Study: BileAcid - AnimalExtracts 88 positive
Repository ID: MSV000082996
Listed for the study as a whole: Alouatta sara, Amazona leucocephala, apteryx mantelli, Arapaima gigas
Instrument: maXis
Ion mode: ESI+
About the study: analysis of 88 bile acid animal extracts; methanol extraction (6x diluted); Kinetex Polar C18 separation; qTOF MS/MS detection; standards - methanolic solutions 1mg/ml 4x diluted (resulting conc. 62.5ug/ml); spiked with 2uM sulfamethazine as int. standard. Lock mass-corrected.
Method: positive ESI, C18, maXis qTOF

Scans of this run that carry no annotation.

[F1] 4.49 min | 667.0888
MZ;rel_int %
540.003;16
602.016;14
622.032;100
623.027;12
624.043;7

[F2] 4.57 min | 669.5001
MZ;rel_int %
178.024;5
257.045;5
294.057;5
321.030;5
332.909;5
445.869;5
490.946;4
540.011;10
558.017;5
582.019;6
602.030;27
622.028;100
623.017;12
659.989;6

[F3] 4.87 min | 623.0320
MZ;rel_int %
287.947;4
289.944;7
291.939;4
329.959;4
331.954;12
351.960;9
393.971;21
413.976;15
415.973;14
455.987;18
457.984;5
475.994;23
477.989;36
478.989;5
540.006;98
541.009;10
558.017;34
623.032;100

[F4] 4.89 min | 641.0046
MZ;rel_int %
148.997;8
234.994;9
414.992;9
582.005;10
602.027;100
603.022;23

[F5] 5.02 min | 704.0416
MZ;rel_int %
307.952;5
602.017;15
622.029;6
644.010;100
645.017;18

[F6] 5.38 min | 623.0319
MZ;rel_int %
289.943;8
291.940;4
331.955;11
351.962;8
353.954;5
393.970;20
395.968;4
413.978;15
415.972;13
455.988;20
457.983;5
475.994;21
477.989;37
540.007;93
541.011;12
558.016;34
559.021;4
623.033;100

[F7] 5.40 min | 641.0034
MZ;rel_int %
203.025;8
214.906;9
216.124;11
373.036;9
456.967;8
518.012;8
535.184;8
541.046;8
542.018;8
582.042;10
598.980;8
602.021;100
603.031;10
622.023;9
641.009;10

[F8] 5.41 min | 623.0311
MZ;rel_int %
289.942;6
331.953;13
351.960;10
353.955;5
393.971;24
395.966;4
413.975;17
415.972;14
455.986;20
457.984;6
475.994;23
477.990;41
478.985;5
540.006;100
541.008;12
558.017;34
559.019;4
623.032;96

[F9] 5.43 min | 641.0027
MZ;rel_int %
203.097;10
330.993;13
338.174;9
416.958;10
433.106;9
480.788;9
539.999;10
583.034;10
602.023;100

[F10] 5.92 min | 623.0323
MZ;rel_int %
289.942;6
290.929;5
331.953;10
351.960;9
353.955;5
393.971;23
395.967;4
413.977;16
415.972;14
455.988;18
457.986;6
475.993;22
477.990;38
478.989;4
540.006;99
541.009;13
558.015;34
623.032;100

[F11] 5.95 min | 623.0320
MZ;rel_int %
269.936;4
289.943;6
331.954;11
351.959;10
353.957;5
373.964;4
393.971;21
413.977;12
415.974;15
455.987;21
457.984;7
475.994;25
477.989;40
478.989;5
540.006;99
541.008;12
558.017;34
623.032;100

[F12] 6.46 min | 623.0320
MZ;rel_int %
289.943;7
290.926;4
331.953;13
333.949;4
351.961;8
353.956;6
393.970;19
413.976;14
415.971;15
455.988;19
457.984;8
475.993;24
477.989;41
478.988;5
540.005;99
541.009;12
558.017;36
623.032;100

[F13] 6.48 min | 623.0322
MZ;rel_int %
289.942;7
331.953;12
351.960;9
353.957;5
393.970;22
395.966;4
413.977;14
415.973;14
455.988;19
457.984;7
475.993;22
477.989;39
478.988;4
540.006;99
541.007;11
558.016;33
623.031;100

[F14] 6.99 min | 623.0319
MZ;rel_int %
289.943;7
290.927;4
331.953;12
351.959;8
353.958;5
373.965;5
393.970;22
413.977;14
415.973;15
455.988;17
457.983;7
475.994;22
477.990;36
478.987;4
540.007;100
541.010;13
558.017;30
623.033;88

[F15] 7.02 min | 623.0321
MZ;rel_int %
289.942;6
331.953;11
351.960;8
373.963;4
393.971;25
413.977;12
415.972;14
455.987;18
457.981;6
475.994;20
477.990;39
478.990;4
540.006;100
541.009;13
558.017;34
623.033;98

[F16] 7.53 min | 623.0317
MZ;rel_int %
269.937;5
289.944;6
290.928;4
329.956;5
331.954;13
351.961;9
393.971;21
413.976;16
415.972;14
455.987;21
457.983;7
475.993;23
477.989;40
478.989;5
540.005;100
541.007;11
558.016;34
623.032;99

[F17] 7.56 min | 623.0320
MZ;rel_int %
269.937;5
289.943;7
291.938;5
331.953;12
351.959;8
353.958;5
393.971;23
413.977;14
415.973;15
455.988;19
457.982;6
475.994;22
477.989;40
540.006;98
541.010;10
558.015;35
559.024;5
623.032;100

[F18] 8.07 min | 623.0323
MZ;rel_int %
289.944;6
290.929;5
331.956;11
349.962;5
351.961;9
393.971;21
413.976;16
415.971;13
455.986;18
457.983;6
475.994;21
477.990;42
478.984;5
540.006;100
541.009;11
558.016;30
559.019;5
623.030;98

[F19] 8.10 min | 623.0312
MZ;rel_int %
289.944;6
291.941;4
331.954;12
351.956;7
353.956;6
373.966;4
393.971;20
413.976;15
415.975;12
455.987;17
457.985;7
475.993;24
477.989;37
540.006;100
541.007;11
558.016;37
559.021;4
623.034;97

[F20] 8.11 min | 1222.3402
MZ;rel_int %
167.054;15
223.066;16
239.092;21
299.061;43
355.070;100
356.069;39
357.066;26
359.027;56
360.032;27
371.098;64
372.102;31
373.094;32
429.084;71
430.089;25
445.122;44
446.119;20
447.125;31
503.116;23

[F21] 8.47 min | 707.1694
MZ;rel_int %
223.065;8
224.060;4
225.040;5
285.012;9
287.008;7
299.062;9
300.065;5
301.061;6
304.021;4
355.071;10
356.072;10
357.064;13
358.070;5
359.028;9
361.021;6
373.089;6
431.086;4
707.168;100

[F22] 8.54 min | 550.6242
MZ;rel_int %
107.965;6
121.098;9
268.295;12
281.294;11
282.276;21
283.289;6
295.280;14
296.261;19
298.341;5
309.331;6
313.293;6
387.173;5
494.015;10
548.054;11
550.626;100

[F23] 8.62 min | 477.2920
MZ;rel_int %
147.116;8
253.042;100
254.049;10
271.052;9
309.106;55
365.167;26
366.169;6

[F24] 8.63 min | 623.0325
MZ;rel_int %
287.945;4
289.943;7
291.938;4
331.954;11
351.959;9
353.954;4
393.971;22
395.965;4
413.976;15
415.971;16
455.986;20
457.984;6
475.993;22
477.988;40
540.006;96
541.009;10
558.015;31
623.031;100

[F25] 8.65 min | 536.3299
MZ;rel_int %
97.066;7
117.094;6
251.049;8
253.043;36
254.046;11
256.260;7
271.051;7
281.293;29
282.279;100
283.281;36
299.304;26
309.103;39
310.107;14
311.294;7
365.166;29
421.229;7
499.261;11
533.335;8

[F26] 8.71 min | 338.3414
MZ;rel_int %
95.088;33
100.075;37
109.103;50
135.116;61
136.122;36
138.124;36
149.130;100
172.094;40
177.159;45
195.096;36
217.117;38
247.235;35
248.077;35
296.328;39
298.268;35
299.049;33
322.328;57
338.339;100

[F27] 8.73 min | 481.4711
MZ;rel_int %
198.185;7
226.216;100
227.218;20
228.222;5
243.245;11
244.247;5
254.250;5
281.295;13
282.277;81
283.281;16
299.306;14
310.310;4

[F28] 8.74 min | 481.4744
MZ;rel_int %
145.067;5
198.184;26
199.189;12
225.229;28
226.219;64
227.221;28
243.243;9
278.202;6
281.047;6
281.296;9
282.279;100
283.285;13
299.307;7
309.162;6
310.315;6
311.309;20

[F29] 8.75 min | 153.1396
MZ;rel_int %
96.079;6
97.089;4
110.072;11
110.102;4
124.100;12
125.110;7
135.056;4
137.093;4
153.139;100

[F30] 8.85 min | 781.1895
MZ;rel_int %
223.064;7
225.048;12
226.042;7
285.008;6
299.066;17
301.058;12
355.072;18
356.068;20
357.071;15
358.062;10
359.024;15
360.020;12
361.028;8
373.100;11
375.087;6
430.093;7
431.080;7
781.189;100

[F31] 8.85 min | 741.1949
MZ;rel_int %
149.041;17
167.056;54
225.045;40
227.035;8
239.094;45
281.053;10
285.012;10
299.061;100
300.060;28
301.059;17
341.013;8
344.978;26
355.072;23
359.029;65
360.030;22
361.030;11
415.036;17
416.033;10

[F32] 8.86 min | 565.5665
MZ;rel_int %
109.101;9
152.075;5
282.280;100
283.285;27
295.104;5
299.309;21
309.330;8
310.312;83
311.311;31
327.341;13
563.397;9
565.562;8

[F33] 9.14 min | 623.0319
MZ;rel_int %
289.944;6
291.940;4
331.954;11
351.960;8
393.971;22
395.965;5
413.977;16
415.972;14
455.988;20
457.983;7
475.994;23
477.989;43
478.988;4
540.005;100
541.009;11
558.016;31
559.022;4
623.032;96

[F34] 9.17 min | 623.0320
MZ;rel_int %
269.937;4
289.942;8
331.952;12
351.960;8
353.954;4
373.963;5
393.970;21
395.968;5
413.977;14
415.973;14
455.987;20
457.983;7
475.993;22
477.989;38
540.006;100
541.010;10
558.017;33
623.031;97

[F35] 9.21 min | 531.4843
MZ;rel_int %
97.107;5
190.899;6
225.104;5
425.222;6
517.152;5
529.456;6
531.490;100

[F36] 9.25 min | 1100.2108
MZ;rel_int %
149.045;12
167.057;66
239.094;100
240.102;15
299.060;17
300.059;12
355.067;22
356.070;12
359.029;24
415.032;19
608.987;13
728.924;20
730.922;17
742.983;18
816.995;13
817.988;16
818.992;12
907.043;12

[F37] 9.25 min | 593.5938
MZ;rel_int %
95.087;7
299.063;8
309.314;6
310.310;100
311.316;24
327.338;25
328.342;8
350.116;5
355.082;6

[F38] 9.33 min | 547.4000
MZ;rel_int %
193.014;100
194.018;7
211.024;20
305.138;68
306.139;8
323.148;9
494.010;4

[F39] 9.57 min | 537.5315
MZ;rel_int %
281.294;24
282.279;100
283.282;21
299.304;17

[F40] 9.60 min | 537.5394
MZ;rel_int %
280.263;13
281.292;16
282.278;100
283.283;13
299.307;7

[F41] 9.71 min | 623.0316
MZ;rel_int %
289.943;4
290.929;4
329.958;4
331.954;9
351.960;8
353.953;5
393.971;17
395.968;4
413.976;14
415.972;12
455.988;17
457.981;7
475.994;20
477.989;34
540.006;95
541.007;13
558.016;30
623.031;100

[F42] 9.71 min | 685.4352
MZ;rel_int %
685.434;100

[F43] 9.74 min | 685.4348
MZ;rel_int %
685.435;100

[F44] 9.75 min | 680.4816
MZ;rel_int %
173.097;5
383.148;6
384.156;5
439.202;36
440.204;5
495.264;100
496.267;37
497.271;6
551.324;94
552.333;38
553.350;8
607.394;56
608.394;33
609.400;7
663.451;21
664.452;15
665.482;5
677.438;4

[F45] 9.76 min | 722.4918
MZ;rel_int %
439.203;18
440.206;5
495.265;100
496.269;32
497.268;6
551.329;90
552.330;31
553.335;6
607.391;59
608.392;21
609.401;6
663.450;27
664.452;12
685.436;39

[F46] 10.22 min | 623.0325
MZ;rel_int %
125.994;6
289.946;9
331.953;12
351.958;12
353.958;6
393.970;31
395.967;6
413.979;13
415.971;15
416.957;6
455.988;21
475.993;26
477.990;48
540.006;100
541.008;12
558.014;37
559.022;6
623.031;96

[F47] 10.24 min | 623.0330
MZ;rel_int %
289.940;6
329.958;5
331.954;10
333.949;6
351.959;9
393.969;19
395.968;5
413.975;16
415.973;12
455.988;19
457.982;6
475.991;22
477.990;38
478.982;5
540.006;87
541.011;10
558.015;35
623.032;100

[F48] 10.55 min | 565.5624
MZ;rel_int %
133.973;8
144.001;5
193.989;5
214.990;7
257.922;5
281.301;27
282.277;89
283.284;14
299.308;33
300.308;7
309.330;29
310.311;100
311.315;17
327.335;23
490.138;5
563.375;12

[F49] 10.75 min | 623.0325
MZ;rel_int %
125.993;6
289.944;7
331.956;19
351.959;10
353.958;8
373.965;7
393.971;27
395.968;7
413.976;19
415.974;21
416.959;8
455.991;25
475.991;25
477.991;40
540.006;100
541.003;8
558.016;28
623.031;100

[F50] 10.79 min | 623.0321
MZ;rel_int %
125.991;7
274.940;7
291.934;8
331.954;11
351.963;10
353.957;9
373.965;7
393.972;23
413.976;12
415.972;14
455.992;15
475.992;20
477.987;42
540.006;95
541.003;12
558.021;25
621.409;8
623.032;100

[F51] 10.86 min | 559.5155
MZ;rel_int %
135.004;4
205.044;5
413.334;6
557.512;5
559.514;100

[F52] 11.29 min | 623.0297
MZ;rel_int %
247.934;10
291.938;8
331.958;13
351.959;9
353.953;10
393.971;21
413.979;13
415.970;16
455.987;26
457.987;10
475.993;29
477.989;43
478.992;12
540.006;100
541.008;10
558.021;33
621.427;14
623.031;97

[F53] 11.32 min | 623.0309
MZ;rel_int %
287.946;12
289.946;12
331.959;9
351.964;12
373.964;10
393.969;23
413.975;13
415.975;16
455.981;17
457.989;8
475.991;22
477.990;35
478.990;10
540.003;89
541.007;24
558.016;37
621.420;10
623.033;100

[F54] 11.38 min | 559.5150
MZ;rel_int %
198.023;6
557.411;6
559.514;100

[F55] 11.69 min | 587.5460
MZ;rel_int %
103.012;5
167.056;14
217.035;4
225.042;12
239.099;7
299.063;7
350.999;4
387.967;5
413.053;5
558.006;4
587.546;100

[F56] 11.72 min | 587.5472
MZ;rel_int %
167.052;5
587.546;100

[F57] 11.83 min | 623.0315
MZ;rel_int %
269.935;9
287.953;12
331.955;17
333.956;9
351.958;14
393.971;27
395.966;8
413.973;14
415.971;13
455.986;18
475.992;23
477.990;52
478.990;10
540.006;83
541.011;17
558.013;32
621.417;11
623.027;100

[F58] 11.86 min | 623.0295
MZ;rel_int %
290.016;8
291.942;10
331.958;8
351.954;10
373.965;11
393.972;19
413.971;22
415.975;13
455.989;20
475.994;15
477.987;39
540.006;100
541.009;14
558.015;33
559.024;9
620.437;8
621.425;11
623.032;74

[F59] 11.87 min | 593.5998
MZ;rel_int %
263.128;4
309.324;11
310.308;100
311.309;12
327.336;7
591.427;7

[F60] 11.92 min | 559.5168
MZ;rel_int %
158.984;5
161.021;6
213.019;5
557.539;7
559.514;100
